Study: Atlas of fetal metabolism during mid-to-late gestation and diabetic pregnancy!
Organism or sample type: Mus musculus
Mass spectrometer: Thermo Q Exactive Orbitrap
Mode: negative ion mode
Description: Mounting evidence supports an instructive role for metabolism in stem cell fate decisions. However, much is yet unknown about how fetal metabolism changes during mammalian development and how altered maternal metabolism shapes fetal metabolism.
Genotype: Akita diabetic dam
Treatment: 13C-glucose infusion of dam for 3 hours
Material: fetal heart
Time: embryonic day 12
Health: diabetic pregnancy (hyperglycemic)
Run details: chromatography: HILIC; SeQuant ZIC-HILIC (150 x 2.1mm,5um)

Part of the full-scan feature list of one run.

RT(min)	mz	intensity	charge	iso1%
13.43	220.9348	5.0e4	-	-
13.48	320.8943	1.5e4	-	-
13.48	238.8874	9.0e3	-	-
13.54	183.0277	4.6e4	-	-
13.54	298.9121	2.5e4	-	-
13.54	285.0958	1.4e4	-	-
13.54	307.0777	1.3e4	-	-
13.54	398.2060	1.1e4	-	-
13.54	266.0094	1.0e4	-	-
13.59	94.9914	1.5e5	-	-
13.59	209.1005	8.0e4	1	7
13.59	249.0933	2.0e4	-	-
13.59	315.0648	1.2e4	-	-
13.59	243.0763	9.7e3	-	-
13.65	225.0027	1.4e5	1	10
13.65	260.9279	1.7e4	-	-
13.65	293.0831	1.5e4	-	-
13.65	167.9427	1.2e4	-	-
13.77	241.9930	5.5e4	-	-
13.77	184.9362	2.0e4	-	-
13.77	180.9878	1.2e4	-	-
13.83	258.0034	1.6e4	-	-
13.89	380.8308	2.2e4	-	-
13.89	342.8638	1.3e4	-	-
13.94	260.8726	2.4e5	-	-
13.94	118.9406	1.1e5	-	-
13.94	282.8545	8.8e4	-	-
13.94	358.8490	3.2e4	-	-
13.94	471.9597	2.5e4	-	-
13.94	240.8948	2.0e4	-	-
13.94	300.8523	2.0e4	-	-
13.94	138.9306	1.9e4	-	-
13.94	388.8184	1.6e4	-	-
13.94	316.8297	1.5e4	-	-
13.94	276.8464	1.4e4	-	-
13.94	493.9420	1.4e4	-	-
13.94	278.8702	1.4e4	-	-
13.94	298.8281	1.3e4	-	-
13.94	378.8414	1.2e4	-	-
13.94	402.8128	1.1e4	-	-
13.94	268.0087	9.6e3	-	-
14.00	280.8593	3.0e4	-	-
14.00	322.8467	2.9e4	-	-
14.00	184.9864	2.3e4	-	-
14.00	184.9528	1.8e4	-	-
14.00	146.9193	1.5e4	-	-
14.00	320.8516	1.3e4	-	-
14.00	294.8481	1.0e4	-	-
14.06	137.9389	2.8e4	-	-
14.06	249.9983	1.0e4	-	-
14.11	225.0027	1.2e5	1	12
14.17	252.9979	5.3e4	-	-
14.17	182.9796	2.5e4	-	-
14.17	184.9364	2.0e4	-	-
14.17	184.9890	1.9e4	-	-
14.23	182.9459	2.0e4	-	-
14.23	123.9449	1.8e4	-	-
14.29	94.9914	2.1e5	-	-
14.29	402.7998	1.0e4	-	-
14.29	424.7946	9.9e3	-	-
14.34	340.8383	1.8e5	-	-
14.34	158.9238	1.7e5	-	-
14.34	362.8206	5.6e4	-	-
14.34	384.8024	2.7e4	-	-
14.34	178.9137	2.7e4	-	-
14.34	358.8365	2.4e4	-	-
14.34	438.8149	2.3e4	-	-
14.34	380.8182	2.1e4	-	-
14.34	551.9260	1.9e4	-	-
14.34	186.9028	1.7e4	-	-
14.34	320.8608	1.6e4	-	-
14.34	356.8032	1.6e4	-	-
14.34	529.9428	1.5e4	-	-
14.34	360.8250	1.3e4	-	-
14.34	460.7975	1.3e4	-	-
14.34	197.8936	1.1e4	-	-
14.34	573.9074	1.0e4	-	-
14.34	378.7846	9.7e3	-	-
14.40	99.0071	8.9e3	-	-
14.52	260.8911	1.1e4	-	-
14.57	242.9772	3.3e4	-	-
14.57	123.9005	1.1e4	-	-
14.57	174.9529	9.0e3	-	-
14.63	182.9372	7.0e4	-	-
14.63	184.9312	2.2e4	-	-
14.63	307.9940	1.9e4	-	-
14.69	94.9914	2.5e5	-	-
14.69	182.9344	6.9e4	-	-
14.74	196.9272	1.2e4	-	-
14.81	165.9417	1.7e4	-	-
14.81	420.7917	1.0e4	-	-
14.81	330.0380	9.6e3	-	-
14.86	398.8224	1.1e5	-	-
14.86	183.0292	4.3e4	-	-
14.86	420.8044	2.8e4	-	-
14.86	184.9881	2.2e4	-	-
14.86	209.8917	2.1e4	-	-
14.86	198.9073	2.0e4	-	-
14.86	166.0761	1.2e4	-	-
14.86	442.7865	1.1e4	-	-
